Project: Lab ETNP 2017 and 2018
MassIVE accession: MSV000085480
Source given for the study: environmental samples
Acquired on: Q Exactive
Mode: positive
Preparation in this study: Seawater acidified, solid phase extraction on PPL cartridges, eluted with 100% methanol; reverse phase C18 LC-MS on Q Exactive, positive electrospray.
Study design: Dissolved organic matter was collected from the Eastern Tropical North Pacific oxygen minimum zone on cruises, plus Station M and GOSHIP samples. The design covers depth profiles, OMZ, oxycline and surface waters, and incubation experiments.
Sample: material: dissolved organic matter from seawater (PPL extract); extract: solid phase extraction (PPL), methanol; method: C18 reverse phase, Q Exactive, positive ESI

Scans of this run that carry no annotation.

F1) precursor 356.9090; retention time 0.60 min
90.977 (100), 220.935 (80), 288.922 (29)

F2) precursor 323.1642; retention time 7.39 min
282.138 (18), 300.148 (100), 318.159 (41), 323.161 (4)

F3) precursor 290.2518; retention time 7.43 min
164.152 (4), 181.178 (12), 226.180 (18), 227.184 (100), 245.194 (7)

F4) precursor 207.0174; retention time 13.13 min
115.964 (100), 116.972 (8), 133.975 (50), 156.991 (13), 165.991 (7), 184.002 (16)

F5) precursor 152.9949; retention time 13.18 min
88.004 (18), 88.952 (19), 89.002 (100), 98.007 (57), 100.014 (38), 111.968 (76), 112.018 (50), 117.960 (28), 129.979 (37), 135.970 (17)
